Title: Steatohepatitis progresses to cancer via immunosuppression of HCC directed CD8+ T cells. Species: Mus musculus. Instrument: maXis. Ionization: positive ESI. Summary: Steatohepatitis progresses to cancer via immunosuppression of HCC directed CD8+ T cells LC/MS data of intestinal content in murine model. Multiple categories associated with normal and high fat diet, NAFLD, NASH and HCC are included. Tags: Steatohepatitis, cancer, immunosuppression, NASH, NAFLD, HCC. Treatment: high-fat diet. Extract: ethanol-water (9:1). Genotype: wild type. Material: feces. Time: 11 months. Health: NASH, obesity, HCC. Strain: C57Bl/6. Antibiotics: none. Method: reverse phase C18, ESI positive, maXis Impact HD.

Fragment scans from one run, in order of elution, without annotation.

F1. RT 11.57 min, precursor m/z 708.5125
strong (>30%): 383.138 439.204 495.269 607.391 663.452 708.515
medium (5-30%): 184.075 184.886 440.209 496.268 551.331 608.397 664.452 665.458 705.495 705.596 706.527 706.843

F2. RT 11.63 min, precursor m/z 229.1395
strong (>30%): 229.141
medium (5-30%): 82.948 90.979 108.048 150.078 152.005 156.014 167.061 170.066 182.880 182.966 184.856 184.897 186.980 201.113 204.932 204.964
weak (<5%): 142.991

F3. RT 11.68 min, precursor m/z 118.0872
strong (>30%): 118.088
weak (<5%): 94.943

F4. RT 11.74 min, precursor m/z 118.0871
strong (>30%): 118.087
weak (<5%): 93.960

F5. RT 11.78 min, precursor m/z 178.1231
strong (>30%): 178.121
medium (5-30%): 91.056 95.085 112.910 119.051 133.080 137.913 153.940 154.942

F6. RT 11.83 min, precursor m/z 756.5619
strong (>30%): 756.561
medium (5-30%): 184.076
weak (<5%): 85.087 119.084 146.981 335.187 393.936 429.302 435.266 447.311 502.339 564.510 576.498 607.442 706.160 753.492 754.534 755.047

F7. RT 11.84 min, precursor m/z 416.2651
strong (>30%): 395.754 396.254 396.757 404.756
medium (5-30%): 180.033 197.078 204.016 296.756 394.757 395.267 397.243 397.387 397.761 405.258 405.756 406.257 406.769 407.764

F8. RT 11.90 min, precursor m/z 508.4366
strong (>30%): 463.379 464.378
medium (5-30%): 127.077 139.077 465.382 508.440
weak (<5%): 142.944 193.126 196.992 246.196 281.110 309.816 347.334 413.872 417.374 418.366 445.369 472.834

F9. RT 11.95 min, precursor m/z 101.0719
strong (>30%): 101.072
medium (5-30%): 79.997 89.004 98.008

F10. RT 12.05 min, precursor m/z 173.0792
strong (>30%): 173.078
medium (5-30%): 86.097 150.021
weak (<5%): 86.058

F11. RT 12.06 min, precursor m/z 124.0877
strong (>30%): 124.087
weak (<5%): 107.061

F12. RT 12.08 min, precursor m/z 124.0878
strong (>30%): 124.088
weak (<5%): 102.961

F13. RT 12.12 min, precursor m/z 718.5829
strong (>30%): 184.073 556.530 557.539
medium (5-30%): 264.273 265.272 282.278 288.692 300.285 538.512 539.522 558.539 577.532 649.428 715.387 715.428 716.573
weak (<5%): 539.487 666.324

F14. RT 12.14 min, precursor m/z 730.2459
strong (>30%): 184.075 184.892 727.465 727.971 730.239
medium (5-30%): 259.086 260.878 285.818 293.214 343.155 355.265 373.280 685.445 686.437 704.461 728.431 728.477 728.519

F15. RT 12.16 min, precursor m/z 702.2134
strong (>30%): 223.063 225.042 285.008 299.061 355.070 371.103 372.108 429.087 445.117
medium (5-30%): 167.056 224.068 281.049 297.084 341.020 356.072 359.031 360.029 446.123

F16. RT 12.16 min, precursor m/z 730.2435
strong (>30%): 184.072 727.470 727.980 728.470 730.242
medium (5-30%): 147.079 184.890 551.413 685.425 686.434 686.463 687.500 704.467 706.153 727.126 727.541 727.775 728.142

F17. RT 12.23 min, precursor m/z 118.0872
strong (>30%): 118.087
medium (5-30%): 94.943 101.059

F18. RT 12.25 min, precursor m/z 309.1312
strong (>30%): 309.129
medium (5-30%): 95.087 107.967 168.039 242.841 254.880 261.220 261.888 272.870 288.812 307.164

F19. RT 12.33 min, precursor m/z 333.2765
strong (>30%): 333.280
medium (5-30%): 152.066 154.998 169.011 185.058 191.146 199.044 200.005 211.132 240.274 246.964 275.090 308.920 329.884 331.213
weak (<5%): 122.907 203.222 239.229

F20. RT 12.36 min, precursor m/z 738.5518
strong (>30%): 738.550
medium (5-30%): 184.070 735.451 735.503 735.623 736.439
weak (<5%): 132.103 150.145 189.133 199.152 341.297 348.240 484.329 515.370 682.508 734.542 734.973 735.574

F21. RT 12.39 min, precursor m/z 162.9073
strong (>30%): 162.908
medium (5-30%): 117.978 123.084 133.973 136.075 148.084

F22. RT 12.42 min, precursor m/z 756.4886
strong (>30%): 184.072 756.496
medium (5-30%): 80.946 125.001 733.486 733.981 754.014 754.518
weak (<5%): 108.085 123.120 204.083 262.997 341.189 344.155 421.209 628.518 753.341 753.867

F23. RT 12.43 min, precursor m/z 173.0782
strong (>30%): 173.081
medium (5-30%): 101.116 130.062 156.926

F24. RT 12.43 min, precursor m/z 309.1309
strong (>30%): 309.134
medium (5-30%): 80.950 81.069 86.098 107.963 109.109 130.090 136.114 211.173 221.007 228.881 261.225 264.828 267.157 274.089 305.688 307.159 307.271

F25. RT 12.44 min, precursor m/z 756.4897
strong (>30%): 756.494
medium (5-30%): 184.073 733.493 733.972 753.589 754.019 754.512 754.557
weak (<5%): 87.045 145.088 203.128 279.801 362.280 362.940 371.794 591.520 753.265 753.536

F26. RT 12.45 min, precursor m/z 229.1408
strong (>30%): 229.139
medium (5-30%): 90.976 100.969 124.083 142.996 163.101 163.958 184.890 187.989 188.987 212.129
weak (<5%): 165.957

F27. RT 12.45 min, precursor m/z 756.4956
strong (>30%): 184.073 756.495
medium (5-30%): 733.986 734.502 753.495 754.015 754.525
weak (<5%): 185.089 203.124 385.246 473.271 567.962 625.439 657.531 733.494 748.531 753.450 753.550

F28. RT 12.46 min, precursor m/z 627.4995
strong (>30%): 625.478 627.495
medium (5-30%): 318.222 607.466 624.473 625.310 625.414 625.888 625.930
weak (<5%): 147.123 150.840 275.144 281.067 302.231 346.255 371.106 431.173 473.454

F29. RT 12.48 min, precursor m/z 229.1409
strong (>30%): 229.141
medium (5-30%): 119.971 145.957 147.086 163.969 184.892 189.981
weak (<5%): 154.059 160.958 164.964 184.987 190.094

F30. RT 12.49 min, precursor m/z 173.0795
strong (>30%): 173.077
medium (5-30%): 87.039 92.896 133.932 156.987
weak (<5%): 106.942

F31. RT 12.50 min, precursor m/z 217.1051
strong (>30%): 217.105
medium (5-30%): 80.947 88.078 90.979 106.063 133.930 139.982 151.939 152.923 174.957 176.954 178.067 189.144
weak (<5%): 112.889

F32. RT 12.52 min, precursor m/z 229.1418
strong (>30%): 229.140
medium (5-30%): 114.873 115.963 118.969 119.973 129.979 142.991 147.093 162.907 165.964 186.976 187.091 202.005 204.998 211.126

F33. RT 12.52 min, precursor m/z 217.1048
strong (>30%): 217.104
medium (5-30%): 80.951 90.976 92.904 114.957 133.931 133.974 135.927 152.947 153.940 168.080 173.063 174.958 176.957 177.097 192.965

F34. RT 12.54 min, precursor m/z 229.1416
strong (>30%): 229.142
medium (5-30%): 119.974 129.966 145.956 148.086 163.964 169.117 184.882 184.898 186.980 187.983 192.137 204.971 211.130 213.109
weak (<5%): 165.961

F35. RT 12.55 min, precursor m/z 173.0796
strong (>30%): 173.079
medium (5-30%): 126.964 130.059 132.953 133.935

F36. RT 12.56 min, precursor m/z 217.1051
strong (>30%): 80.945 90.975 117.057 133.933 153.936 161.113 176.111 176.953 203.943
medium (5-30%): 87.046

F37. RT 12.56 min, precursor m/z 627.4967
strong (>30%): 625.479 627.502
medium (5-30%): 108.086 190.901 223.211 236.135 282.288 319.224 324.201 346.245 385.277 388.256 562.521 609.494 624.460 625.422 625.920
weak (<5%): 240.917

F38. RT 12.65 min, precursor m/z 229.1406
strong (>30%): 229.142
medium (5-30%): 80.947 163.965 184.887 186.981 192.120 206.044
weak (<5%): 113.027 146.086 148.090 149.067 165.963 169.085 205.004 227.078

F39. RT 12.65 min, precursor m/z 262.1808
strong (>30%): 262.180
medium (5-30%): 133.065 161.111 175.918 177.114 177.978 189.084 203.096 205.985 216.888 220.169 228.888 232.858 237.996 245.879 257.892

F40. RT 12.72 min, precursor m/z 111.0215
strong (>30%): 88.006 97.011 100.015
medium (5-30%): 78.997 84.000 84.972 109.011

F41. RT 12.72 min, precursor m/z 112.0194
strong (>30%): 88.003 97.012 98.009 100.009 106.015 109.019 110.016
medium (5-30%): 79.001 88.990 89.004 89.874 107.014

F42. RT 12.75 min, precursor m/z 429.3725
strong (>30%): 165.094 427.301 429.371
medium (5-30%): 90.977 135.084 139.077 149.098 163.118 190.899 198.880 200.859 219.138 227.128 238.909 289.221 367.812 385.344 427.224

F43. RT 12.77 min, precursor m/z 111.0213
strong (>30%): 79.002 79.997 86.890 87.984 88.010 97.010 100.011 106.015 109.019
medium (5-30%): 89.001 92.997

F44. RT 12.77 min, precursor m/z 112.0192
strong (>30%): 88.005 97.011 98.001 106.017 109.021
medium (5-30%): 78.998 80.001 100.018 101.011 110.013

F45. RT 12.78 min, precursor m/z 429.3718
strong (>30%): 165.089 427.307 429.369
medium (5-30%): 82.941 135.005 145.099 162.010 173.139 177.089 191.110 192.115 204.118 205.119 230.098 233.154 250.786 418.785 427.190

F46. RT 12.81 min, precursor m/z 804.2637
strong (>30%): 804.266
medium (5-30%): 87.046 148.005 184.075 285.009 285.048 299.070 371.106 502.260 520.268 619.477 633.593 724.450 761.362 800.538 800.663 801.629 802.542

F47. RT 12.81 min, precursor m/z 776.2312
strong (>30%): 184.073 223.064 225.044 281.052 285.009 299.061 355.071 359.029 371.102 372.099 429.091 445.119
medium (5-30%): 300.058 356.073 357.068 446.116 447.113 503.099

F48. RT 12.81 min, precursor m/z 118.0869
strong (>30%): 118.086
medium (5-30%): 93.946

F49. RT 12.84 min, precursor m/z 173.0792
strong (>30%): 173.079
medium (5-30%): 100.110 130.063

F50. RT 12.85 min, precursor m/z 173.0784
strong (>30%): 173.078
medium (5-30%): 100.115 130.057

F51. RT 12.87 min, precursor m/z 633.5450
strong (>30%): 633.545
medium (5-30%): 323.257 366.301 417.303 604.488 612.407 630.514 631.451 631.524
weak (<5%): 117.090 161.137 183.930 208.896 525.462 531.439 599.039 629.356 630.832

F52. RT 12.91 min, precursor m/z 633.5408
strong (>30%): 633.542
medium (5-30%): 132.986 323.253 630.291 630.514 631.504
weak (<5%): 135.113 307.255 312.377 324.264 333.286 367.176 494.459 527.470 593.490 613.538 630.475 631.419

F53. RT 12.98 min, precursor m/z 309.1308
strong (>30%): 309.129
medium (5-30%): 80.951 90.979 115.078 164.083 267.185 288.854 294.244

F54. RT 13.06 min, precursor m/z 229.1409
strong (>30%): 229.141
medium (5-30%): 119.976
weak (<5%): 82.944 118.974 134.980 145.957 163.005 163.963 168.067 170.010 171.001 176.127 178.975 181.012 181.973 184.889

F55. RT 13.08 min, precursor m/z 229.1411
strong (>30%): 229.141
medium (5-30%): 119.978 129.972 145.955 163.963 181.978 184.892 186.984 190.894 211.129
weak (<5%): 102.093 162.909 164.963 171.099 189.111 212.120

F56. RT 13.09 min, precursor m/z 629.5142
strong (>30%): 627.492 629.520
medium (5-30%): 271.231 307.693 368.695 387.105 493.152 503.321 569.424 571.423 594.490 610.519 626.375 626.478 626.557 627.423
weak (<5%): 305.240 439.304

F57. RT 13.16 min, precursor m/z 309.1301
strong (>30%): 309.132
medium (5-30%): 80.952 90.976 137.056 184.888 242.840 247.241 261.822 271.195 307.211 307.238

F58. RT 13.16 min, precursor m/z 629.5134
strong (>30%): 627.500 629.510
medium (5-30%): 98.962 173.057 184.888 205.104 259.138 325.206 332.266 347.300 371.065 408.759 599.934 611.506 626.430 626.487 626.553 627.430

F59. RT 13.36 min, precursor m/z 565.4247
strong (>30%): 565.422
medium (5-30%): 173.094 184.889 258.159 259.164 264.270 265.255 266.255 283.260 330.257 331.253 562.331
weak (<5%): 265.002 282.276 445.162 529.519 562.479 563.408

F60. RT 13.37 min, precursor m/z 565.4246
strong (>30%): 565.424
medium (5-30%): 173.093 258.159 265.253 282.284 283.265 330.253 529.500
weak (<5%): 135.119 158.964 201.086 259.167 266.253 331.261 422.394 562.338 562.408 563.498
